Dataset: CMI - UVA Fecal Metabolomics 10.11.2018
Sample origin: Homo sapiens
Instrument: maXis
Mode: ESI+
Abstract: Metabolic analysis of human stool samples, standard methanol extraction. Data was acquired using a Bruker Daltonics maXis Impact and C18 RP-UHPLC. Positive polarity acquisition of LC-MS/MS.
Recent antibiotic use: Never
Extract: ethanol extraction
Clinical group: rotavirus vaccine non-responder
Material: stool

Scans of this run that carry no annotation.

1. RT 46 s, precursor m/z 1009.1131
[88.0753, 2]
[88.1120, 100]
[89.1160, 9]
[227.9226, 2]
[238.9566, 4]
[243.9381, 2]
[247.9305, 9]
[248.9163, 5]
[250.9181, 3]
[258.1363, 3]
[677.9785, 4]
[922.0120, 52]
[923.0211, 17]
[924.0283, 3]

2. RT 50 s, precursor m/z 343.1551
[83.0617, 4]
[84.0436, 6]
[84.0798, 8]
[86.0957, 11]
[99.0625, 5]
[105.0330, 42]
[106.0356, 4]
[121.0647, 7]
[123.0439, 5]
[127.0943, 6]
[129.1003, 12]
[135.0454, 6]
[136.0813, 6]
[139.0890, 5]
[143.0359, 6]
[148.0767, 5]
[153.0778, 5]
[156.0771, 5]
[159.0964, 5]
[161.9031, 4]
[162.9698, 6]
[163.0760, 100]
[171.0703, 7]
[176.9561, 6]
[186.0738, 4]
[210.1178, 5]
[213.1012, 5]
[224.0058, 5]
[226.9041, 4]
[239.1214, 7]
[247.0812, 6]
[309.1431, 5]
[311.2176, 4]
[326.0292, 7]
[326.1319, 5]
[341.1850, 4]

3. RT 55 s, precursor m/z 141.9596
[84.9585, 100]
[85.0634, 15]
[87.9494, 9]
[90.9487, 15]
[97.0329, 15]
[97.9313, 12]
[97.9665, 16]
[99.0792, 15]
[100.0743, 5]
[100.9979, 22]
[107.9506, 21]
[113.9632, 34]
[114.0567, 16]
[118.9421, 38]
[121.0514, 19]
[123.0638, 18]
[124.0293, 16]
[125.0142, 16]

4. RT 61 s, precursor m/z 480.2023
[103.0534, 3]
[107.0488, 3]
[120.0812, 100]
[121.0850, 7]
[131.0490, 2]
[149.0618, 5]
[166.0872, 86]
[167.0905, 13]

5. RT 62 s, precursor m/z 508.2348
[105.0350, 12]
[115.0551, 3]
[120.0812, 95]
[121.0843, 5]
[123.0728, 4]
[126.0531, 3]
[137.0503, 2]
[137.0677, 3]
[138.0590, 7]
[139.0411, 3]
[144.0634, 6]
[158.0960, 3]
[161.0850, 3]
[163.0758, 16]
[166.0518, 3]
[166.0867, 100]
[167.0921, 13]
[167.1180, 3]
[168.9585, 3]
[182.0762, 3]
[186.0779, 7]
[189.0865, 3]
[194.1179, 3]
[196.9029, 2]
[204.0865, 6]
[226.0351, 2]
[227.0934, 5]
[254.1609, 8]
[257.1121, 3]
[288.1089, 3]
[288.1573, 3]
[291.1129, 3]
[295.0314, 3]
[306.1628, 4]
[344.1119, 4]
[425.2025, 4]

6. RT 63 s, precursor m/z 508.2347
[80.9437, 3]
[93.0698, 2]
[98.0591, 6]
[103.0374, 3]
[103.0519, 4]
[105.0351, 4]
[116.0747, 3]
[118.0679, 2]
[120.0806, 100]
[121.0657, 3]
[121.0831, 11]
[126.0560, 3]
[127.0579, 2]
[131.0488, 2]
[144.0685, 6]
[144.0895, 2]
[150.0596, 2]
[161.0939, 2]
[163.0771, 8]
[164.0799, 3]
[166.0131, 2]
[166.0873, 83]
[167.0895, 11]
[168.0588, 4]
[204.0897, 5]
[204.8618, 2]
[213.0860, 2]
[226.9999, 3]
[254.1587, 5]
[270.1432, 2]
[282.1520, 2]
[295.0935, 2]
[301.1656, 3]
[368.9843, 2]
[423.2292, 2]
[489.2511, 3]

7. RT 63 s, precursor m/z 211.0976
[84.0441, 10]
[84.9578, 16]
[105.0332, 100]
[106.0267, 6]
[120.0827, 11]
[126.9999, 6]
[146.0618, 8]
[149.0587, 94]
[150.0440, 12]
[159.0415, 8]
[180.9153, 10]
[192.9990, 8]
[195.0872, 8]
[195.1048, 7]
[196.1759, 8]

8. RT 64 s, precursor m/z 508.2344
[77.0381, 3]
[96.0421, 5]
[98.0605, 3]
[105.0339, 5]
[107.0435, 2]
[108.0416, 4]
[109.0308, 3]
[120.0808, 100]
[121.0691, 5]
[126.0580, 8]
[144.0694, 4]
[149.0628, 4]
[161.0950, 4]
[163.0765, 4]
[166.0872, 87]
[167.0895, 10]
[168.0891, 3]
[174.9945, 4]
[189.0897, 5]
[204.0914, 7]
[210.0558, 3]
[219.1306, 4]
[228.1313, 3]
[247.0290, 3]
[254.1676, 6]
[255.0863, 3]
[255.1667, 3]
[273.0864, 3]
[306.1713, 6]
[324.0891, 3]
[369.1208, 3]
[425.9715, 3]
[460.2772, 3]
[479.2828, 3]
[491.2463, 3]
[505.0701, 3]

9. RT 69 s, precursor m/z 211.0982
[77.0380, 9]
[84.0467, 6]
[84.0825, 13]
[84.9543, 6]
[88.0745, 6]
[98.0598, 8]
[105.0093, 7]
[105.0353, 36]
[106.0388, 10]
[110.0723, 7]
[120.0782, 4]
[121.0651, 7]
[130.0650, 3]
[134.9960, 7]
[139.0741, 7]
[144.0801, 3]
[147.0945, 6]
[149.0597, 100]
[154.0726, 6]
[156.0642, 6]
[174.9958, 6]
[192.0600, 5]
[192.9615, 4]
[194.1220, 5]
[195.1304, 7]
[211.1016, 4]

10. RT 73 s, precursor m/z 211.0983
[80.0493, 4]
[84.9618, 10]
[86.0974, 22]
[98.9730, 4]
[99.0049, 6]
[105.0327, 78]
[106.0277, 5]
[114.0621, 8]
[123.0548, 10]
[124.0363, 7]
[125.9890, 15]
[128.9888, 10]
[131.0492, 7]
[132.1010, 10]
[144.9608, 8]
[146.9586, 8]
[149.0617, 100]
[150.0624, 23]
[151.0752, 7]
[163.1136, 7]
[166.0904, 8]
[192.1023, 9]
[193.1397, 13]
[194.1158, 7]

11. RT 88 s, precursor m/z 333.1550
[105.0333, 19]
[105.0685, 3]
[122.0958, 8]
[149.0607, 100]
[150.0641, 14]
[201.1256, 2]

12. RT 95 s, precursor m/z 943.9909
[205.0974, 9]
[205.1309, 6]
[218.9830, 12]
[222.0895, 15]
[292.0275, 10]
[314.9956, 9]
[331.0963, 7]
[338.8166, 11]
[350.1318, 10]
[352.0413, 10]
[364.0122, 8]
[365.0762, 6]
[408.0151, 7]
[408.1127, 8]
[440.1429, 12]
[441.1057, 8]
[493.9208, 13]
[498.1002, 10]
[501.0710, 6]
[521.0856, 11]
[538.9633, 11]
[562.9963, 9]
[618.1901, 9]
[645.0835, 6]
[649.8894, 7]
[666.9006, 5]
[671.0677, 7]
[692.2491, 9]
[761.2662, 7]
[850.8878, 7]
[853.0541, 7]
[871.1378, 11]
[875.0302, 10]
[887.0338, 10]
[926.8513, 5]
[943.9884, 100]

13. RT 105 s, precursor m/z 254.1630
[84.0832, 8]
[87.0459, 5]
[95.0615, 5]
[96.0442, 4]
[97.0605, 2]
[104.0036, 6]
[109.0254, 5]
[109.0614, 7]
[112.9915, 8]
[122.0340, 6]
[122.0973, 3]
[125.0706, 14]
[126.0748, 10]
[131.0007, 5]
[139.0864, 3]
[161.0147, 5]
[163.0778, 6]
[167.1160, 36]
[168.1178, 4]
[176.9771, 2]
[178.9883, 4]
[183.1364, 8]
[189.0829, 4]
[194.0832, 4]
[194.1267, 8]
[195.1126, 87]
[196.1165, 9]
[197.0018, 3]
[221.1013, 3]
[225.0072, 7]
[237.1139, 5]
[237.1489, 7]
[239.8870, 8]
[254.1657, 100]

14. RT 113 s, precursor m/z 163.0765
[77.0385, 9]
[84.9592, 100]
[85.9604, 9]
[91.0529, 8]
[100.9668, 10]
[102.9706, 32]
[105.0326, 99]
[106.0444, 10]
[107.0596, 12]
[116.9686, 11]
[118.9381, 6]
[128.0247, 11]
[128.0774, 9]
[142.0265, 8]
[144.9853, 13]
[145.0853, 10]
[150.9706, 6]
[163.0744, 57]

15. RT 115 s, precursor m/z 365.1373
[94.0717, 10]
[104.0706, 8]
[114.0598, 11]
[120.0819, 11]
[121.1022, 8]
[126.1442, 8]
[131.0106, 8]
[139.1425, 9]
[150.1057, 10]
[157.0891, 8]
[183.1368, 7]
[187.0080, 7]
[187.1477, 11]
[189.0411, 9]
[202.1260, 7]
[203.1394, 14]
[216.1476, 10]
[217.0846, 9]
[232.0034, 10]
[233.0176, 7]
[237.9090, 8]
[238.0119, 7]
[239.1138, 9]
[246.1027, 9]
[253.1308, 9]
[253.1542, 7]
[264.0442, 10]
[281.1556, 13]
[283.0223, 8]
[288.0399, 8]
[310.8629, 7]
[317.0880, 9]
[329.1757, 9]
[339.2232, 8]
[357.2269, 7]
[365.1380, 100]

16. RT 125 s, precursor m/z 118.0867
[91.0557, 14]
[96.5327, 8]
[118.0886, 100]

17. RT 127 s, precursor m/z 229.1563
[79.0529, 4]
[82.9034, 4]
[84.9607, 6]
[85.0291, 19]
[88.0381, 5]
[100.9719, 5]
[102.9690, 4]
[105.0343, 24]
[106.0385, 7]
[117.9583, 5]
[128.9822, 6]
[133.0252, 5]
[134.0950, 5]
[141.9339, 6]
[141.9568, 5]
[141.9855, 5]
[144.1130, 5]
[144.9521, 6]
[148.9344, 6]
[149.0601, 100]
[150.0711, 12]
[154.0161, 7]
[157.0181, 5]
[162.0040, 4]
[171.0604, 5]
[175.0238, 4]
[206.9805, 8]
[210.0496, 4]
[213.1098, 3]
[215.0267, 7]
[229.1556, 79]

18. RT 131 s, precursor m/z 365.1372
[84.0808, 8]
[112.0868, 9]
[118.0862, 8]
[120.0798, 10]
[122.0572, 10]
[130.1196, 8]
[133.0767, 7]
[152.0765, 7]
[174.9073, 6]
[186.0249, 5]
[188.0943, 5]
[193.1039, 7]
[194.0629, 7]
[200.9201, 7]
[201.0105, 10]
[203.0683, 7]
[215.1411, 8]
[218.0435, 7]
[218.8852, 6]
[219.8748, 6]
[233.0722, 6]
[235.1080, 8]
[237.0755, 9]
[245.0197, 7]
[256.0463, 5]
[263.8633, 7]
[266.0765, 7]
[281.1596, 8]
[282.1697, 8]
[293.1635, 12]
[319.1740, 8]
[324.9756, 8]
[330.1674, 6]
[339.2334, 8]
[340.0953, 8]
[365.1386, 100]

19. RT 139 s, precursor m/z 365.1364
[80.9462, 6]
[87.1003, 8]
[102.0553, 6]
[112.0894, 9]
[123.0032, 6]
[144.0746, 8]
[147.1057, 7]
[164.1188, 9]
[165.0072, 7]
[169.0647, 6]
[174.9936, 9]
[181.0578, 7]
[196.9850, 7]
[199.0757, 7]
[203.0129, 6]
[205.1395, 6]
[210.1090, 7]
[214.0533, 6]
[219.1313, 10]
[234.0088, 6]
[235.0482, 8]
[246.1278, 10]
[247.9392, 6]
[257.0541, 13]
[276.0761, 6]
[279.0018, 7]
[281.1566, 6]
[291.0363, 6]
[303.1550, 8]
[307.8882, 7]
[310.0982, 6]
[311.1682, 7]
[314.1189, 8]
[317.0289, 7]
[320.1740, 6]
[365.1349, 100]

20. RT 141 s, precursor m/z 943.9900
[223.0928, 7]
[238.2250, 23]
[291.0740, 8]
[293.0149, 7]
[320.0827, 8]
[329.9985, 5]
[330.8723, 8]
[355.1262, 6]
[376.8762, 6]
[400.9950, 7]
[427.1271, 8]
[439.0483, 7]
[553.0692, 11]
[554.1232, 5]
[564.5978, 7]
[609.9622, 6]
[675.0679, 6]
[683.8087, 8]
[703.3040, 4]
[706.1270, 15]
[708.7624, 5]
[735.7192, 7]
[751.3005, 5]
[754.4464, 4]
[754.5269, 6]
[755.4444, 6]
[756.9920, 5]
[757.1413, 11]
[816.6415, 7]
[821.6427, 8]
[821.9834, 5]
[864.0903, 8]
[922.0193, 9]
[937.1592, 8]
[941.9929, 8]
[943.9951, 100]

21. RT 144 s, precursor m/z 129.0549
[83.0486, 32]
[83.0858, 12]
[84.0452, 12]
[84.9608, 35]
[86.0596, 32]
[86.0963, 11]
[101.0611, 16]
[111.0433, 16]
[114.0446, 15]
[129.0564, 100]

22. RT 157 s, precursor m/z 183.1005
[84.0815, 6]
[84.9614, 6]
[88.0754, 6]
[96.0436, 6]
[97.0630, 7]
[99.0444, 6]
[100.9474, 5]
[108.0648, 7]
[110.0725, 7]
[113.9630, 12]
[115.9697, 6]
[118.9452, 9]
[119.9433, 5]
[120.0788, 8]
[123.0941, 11]
[124.0771, 6]
[124.0951, 11]
[130.9720, 6]
[131.9733, 5]
[136.0759, 8]
[137.0603, 16]
[141.9599, 6]
[148.1124, 7]
[149.1414, 6]
[153.0451, 6]
[159.9681, 6]
[165.0536, 7]
[166.0213, 6]
[166.0719, 7]
[166.1034, 6]
[166.1263, 5]
[167.0800, 6]
[167.1026, 15]
[167.7915, 6]
[169.1087, 6]
[183.1030, 100]

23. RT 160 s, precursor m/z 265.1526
[84.0809, 4]
[86.0977, 5]
[91.0530, 4]
[103.0536, 6]
[105.0721, 2]
[109.0638, 4]
[117.0353, 8]
[120.0816, 100]
[121.0656, 4]
[121.0852, 10]
[123.1176, 3]
[129.1026, 3]
[137.0971, 2]
[143.0901, 2]
[144.0816, 2]
[145.0287, 21]
[146.0360, 4]
[149.0604, 2]
[175.0755, 3]
[177.0565, 40]
[178.0602, 5]
[187.1128, 5]
[217.1281, 2]
[219.1529, 4]
[248.1307, 5]
[250.1437, 2]
[265.1558, 14]

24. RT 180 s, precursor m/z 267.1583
[81.0657, 4]
[84.0809, 6]
[86.0948, 3]
[94.0745, 4]
[115.1139, 3]
[121.0664, 6]
[123.0823, 4]
[125.0762, 4]
[125.0957, 3]
[131.0818, 4]
[133.0639, 3]
[134.0940, 4]
[135.0668, 4]
[135.1018, 4]
[137.0346, 5]
[145.1003, 4]
[148.9949, 3]
[150.0922, 5]
[150.1275, 3]
[151.1149, 3]
[169.1087, 3]
[173.0933, 4]
[179.0837, 3]
[184.0770, 4]
[189.1156, 3]
[207.0958, 3]
[207.1486, 3]
[209.1159, 6]
[214.1483, 4]
[245.0729, 6]
[246.0976, 3]
[249.1280, 6]
[249.1542, 7]
[250.1429, 8]
[263.0838, 6]
[267.1574, 100]

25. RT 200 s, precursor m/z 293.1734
[81.0707, 15]
[105.0721, 18]
[106.0632, 10]
[107.0672, 9]
[107.0888, 19]
[109.0655, 14]
[119.0620, 9]
[121.1055, 10]
[123.0450, 9]
[123.0820, 12]
[124.0632, 9]
[130.0674, 12]
[135.0802, 16]
[147.1173, 14]
[150.0861, 11]
[165.1364, 10]
[178.0880, 10]
[179.1249, 12]
[186.0963, 9]
[189.1285, 11]
[195.1385, 11]
[217.0568, 8]
[218.0727, 9]
[221.1039, 13]
[223.1164, 11]
[257.1949, 22]
[271.1497, 9]
[274.2236, 16]
[275.1405, 10]
[275.2022, 9]
[275.2302, 9]
[280.1322, 9]
[283.1484, 10]
[291.1798, 9]
[291.2125, 14]
[293.1719, 100]

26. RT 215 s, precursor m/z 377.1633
[105.0338, 7]
[117.0023, 3]
[160.9924, 12]
[179.0021, 12]
[197.0130, 14]
[197.0849, 9]
[206.0920, 5]
[215.0247, 10]
[258.1028, 100]
[259.1065, 4]
[277.0741, 4]
[295.0888, 4]
[313.0956, 2]

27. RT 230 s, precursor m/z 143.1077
[81.0262, 10]
[85.0647, 12]
[91.0333, 9]
[97.9690, 9]
[101.0703, 10]
[107.0761, 5]
[112.0274, 9]
[120.0460, 15]
[122.0176, 8]
[125.0954, 19]
[127.0623, 7]
[132.9488, 9]
[143.1096, 100]

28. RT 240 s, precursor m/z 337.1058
[84.0863, 2]
[93.0675, 2]
[97.0644, 2]
[106.0648, 2]
[123.0765, 2]
[130.0670, 3]
[139.1098, 2]
[144.0686, 2]
[151.1002, 2]
[169.0675, 2]
[171.1192, 2]
[176.0743, 4]
[190.0983, 2]
[211.0959, 2]
[217.1207, 2]
[222.0476, 2]
[222.0766, 2]
[223.1173, 2]
[234.1492, 2]
[237.1440, 3]
[249.0221, 2]
[254.1059, 2]
[257.1325, 2]
[263.0889, 2]
[269.0483, 2]
[269.1913, 2]
[295.0606, 2]
[301.7446, 2]
[305.8594, 2]
[310.1940, 2]
[313.0788, 2]
[317.1717, 2]
[318.2306, 2]
[335.1871, 11]
[335.2209, 43]
[337.1074, 100]

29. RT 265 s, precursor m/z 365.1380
[77.0044, 8]
[86.0599, 7]
[93.0705, 11]
[95.0638, 7]
[105.0451, 7]
[121.0996, 8]
[127.0371, 8]
[133.0856, 7]
[134.0629, 8]
[135.0229, 7]
[147.1180, 8]
[149.0561, 10]
[157.0099, 7]
[172.9443, 7]
[177.1633, 7]
[191.1074, 10]
[197.0929, 7]
[198.0379, 9]
[211.1023, 9]
[214.1174, 9]
[219.0982, 9]
[230.1282, 7]
[232.1348, 8]
[243.1025, 7]
[261.1827, 12]
[267.1295, 7]
[272.0543, 10]
[275.0773, 8]
[290.7182, 8]
[312.2397, 11]
[318.8011, 8]
[319.1630, 7]
[335.7144, 8]
[341.1005, 8]
[363.2665, 10]
[365.1403, 100]

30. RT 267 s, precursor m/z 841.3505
[81.0338, 19]
[91.1246, 10]
[98.9428, 10]
[99.0490, 10]
[115.0536, 15]
[117.0682, 15]
[119.0849, 24]
[142.0797, 17]
[147.0804, 18]
[174.0517, 12]
[176.0741, 11]
[205.1014, 13]
[209.0877, 13]
[231.1440, 14]
[234.0629, 12]
[243.1420, 12]
[279.1749, 12]
[336.1567, 14]
[340.2067, 17]
[352.0866, 15]
[372.1019, 14]
[401.1578, 11]
[426.3093, 13]
[481.2187, 18]
[483.2242, 11]
[484.2505, 12]
[485.2545, 15]
[541.2401, 14]
[564.7317, 11]
[599.2148, 10]
[601.2603, 19]
[661.2909, 26]
[721.2945, 22]
[781.3136, 14]
[784.3364, 11]
[841.3428, 100]

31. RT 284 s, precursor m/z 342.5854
[77.0383, 6]
[81.0334, 3]
[105.0338, 100]
[106.0366, 5]
[149.0608, 73]
[150.0655, 3]
[163.0752, 6]
[194.9746, 2]
[195.9428, 2]
[212.9851, 3]
[230.9990, 2]
[239.0028, 2]
[265.0185, 5]
[267.0182, 3]
[269.0128, 3]
[283.0287, 41]
[284.0306, 4]
[285.0266, 5]
[287.0227, 2]

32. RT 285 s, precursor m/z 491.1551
[105.0339, 27]
[106.0374, 2]
[149.0607, 22]
[150.0637, 3]
[160.9922, 10]
[179.0032, 10]
[197.0132, 10]
[215.0239, 7]
[334.0979, 100]
[335.1001, 9]
[371.0826, 2]
[475.1085, 5]

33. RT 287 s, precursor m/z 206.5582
[77.0379, 4]
[97.0643, 3]
[105.0334, 100]
[106.0398, 2]
[112.0274, 2]
[125.0606, 2]
[125.0784, 2]
[136.0627, 2]
[160.9906, 5]
[163.0632, 2]
[177.0010, 2]
[179.0016, 15]
[184.0042, 5]
[191.1484, 3]
[192.9860, 3]
[195.0469, 5]
[196.0365, 3]
[196.1262, 4]
[197.0119, 15]
[204.0606, 8]

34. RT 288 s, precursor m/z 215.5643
[77.0391, 10]
[95.0435, 5]
[95.0773, 3]
[97.0668, 7]
[105.0340, 100]
[107.0218, 3]
[117.0055, 4]
[131.0477, 4]
[147.9824, 5]
[160.9933, 28]
[167.1448, 5]
[173.1535, 30]
[179.0012, 30]
[184.0025, 4]
[195.0447, 12]
[197.0122, 39]
[213.0357, 3]

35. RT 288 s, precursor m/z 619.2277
[99.0422, 11]
[144.0876, 14]
[147.1149, 13]
[149.0582, 18]
[151.1138, 13]
[154.9299, 10]
[160.9899, 72]
[179.0015, 30]
[183.9556, 12]
[197.0110, 13]
[198.1474, 10]
[205.0195, 13]
[215.0242, 14]
[223.0888, 11]
[256.1555, 11]
[267.0537, 31]
[269.9397, 18]
[282.1777, 10]
[285.0688, 12]
[287.9503, 11]
[307.1873, 10]
[331.9441, 12]
[337.1090, 49]
[339.1087, 12]
[339.2550, 11]
[345.0602, 11]
[390.0917, 13]
[396.9570, 10]
[422.8636, 12]
[438.7416, 10]
[451.0347, 22]
[469.0440, 11]
[475.9987, 11]
[614.7747, 10]
[617.3569, 17]
[619.2240, 100]

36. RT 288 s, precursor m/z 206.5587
[77.0392, 3]
[81.0349, 9]
[94.0652, 4]
[95.0871, 4]
[105.0342, 100]
[106.0251, 4]
[109.0640, 3]
[121.0680, 3]
[131.9730, 4]
[133.0770, 3]
[137.9733, 3]
[145.0656, 3]
[146.0617, 3]
[147.0752, 3]
[149.0988, 3]
[159.1169, 3]
[160.0244, 3]
[160.9937, 3]
[161.9957, 4]
[166.0954, 4]
[173.0192, 3]
[175.9469, 2]
[178.0166, 4]
[179.0029, 10]
[195.0551, 6]
[196.0578, 4]
[197.0101, 15]
[200.9462, 2]
[203.0189, 2]
[204.0524, 4]

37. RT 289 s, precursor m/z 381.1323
[96.0863, 7]
[105.0359, 18]
[109.0986, 7]
[110.1033, 8]
[114.9526, 6]
[121.0677, 9]
[121.1030, 10]
[123.0846, 6]
[127.0404, 6]
[129.0794, 8]
[135.0799, 7]
[137.0592, 7]
[145.0997, 8]
[149.0648, 6]
[149.0893, 8]
[161.1329, 14]
[165.0576, 11]
[171.1273, 10]
[174.0912, 7]
[183.1011, 8]
[189.1550, 8]
[193.1628, 9]
[205.1207, 7]
[215.1479, 8]
[231.1182, 10]
[245.1098, 7]
[264.1440, 10]
[265.1199, 9]
[298.1283, 7]
[316.1560, 10]
[334.0923, 11]
[358.6802, 8]
[359.1534, 11]
[363.1912, 7]
[379.1819, 11]
[381.1367, 100]

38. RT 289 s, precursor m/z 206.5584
[77.0377, 4]
[81.0292, 5]
[95.0528, 6]
[105.0343, 100]
[106.0366, 8]
[106.0656, 5]
[145.0892, 5]
[149.0922, 4]
[152.1291, 3]
[153.0806, 5]
[154.0777, 9]
[160.9877, 8]
[162.0022, 5]
[169.0143, 4]
[177.1049, 5]
[179.0040, 10]
[180.0007, 5]
[181.0611, 4]
[183.9948, 4]
[193.0251, 4]
[194.0586, 6]
[194.1069, 4]
[197.0150, 17]
[201.8737, 3]
[202.0207, 2]

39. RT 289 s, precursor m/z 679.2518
[97.0645, 4]
[123.0463, 5]
[163.0740, 9]
[166.1689, 3]
[177.0085, 4]
[179.0029, 8]
[184.0789, 5]
[197.0105, 7]
[222.0192, 4]
[239.0026, 4]
[245.7210, 4]
[246.9821, 4]
[267.0209, 5]
[285.0685, 5]
[293.1749, 4]
[313.1030, 4]
[337.1099, 61]
[338.1081, 4]
[339.1145, 4]
[365.0926, 4]
[365.1363, 100]
[366.1415, 12]
[367.1439, 4]
[367.1904, 4]
[368.1644, 5]
[371.0956, 4]
[373.2266, 5]
[399.2513, 5]
[469.0491, 7]
[478.2549, 4]
[493.3167, 5]
[520.2367, 4]
[619.2252, 15]
[620.2286, 13]
[677.1804, 5]
[677.3887, 5]

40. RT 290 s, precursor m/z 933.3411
[85.1009, 4]
[105.0679, 4]
[149.0587, 13]
[160.9927, 24]
[179.0034, 14]
[185.1333, 4]
[187.0034, 4]
[197.0146, 16]
[209.0503, 4]
[215.0297, 4]
[232.1175, 4]
[241.0367, 5]
[253.0752, 5]
[267.0578, 10]
[309.0442, 4]
[311.1198, 6]
[327.0562, 4]
[337.1014, 7]
[345.0689, 8]
[353.1960, 3]
[371.0840, 9]
[389.0878, 14]
[390.0970, 5]
[437.2704, 4]
[451.0382, 9]
[453.0291, 4]
[469.0482, 40]
[470.0667, 7]
[471.0262, 3]
[619.2274, 100]
[620.2273, 33]
[621.2270, 10]
[630.7988, 3]
[637.2347, 11]
[667.2849, 4]
[914.5975, 4]
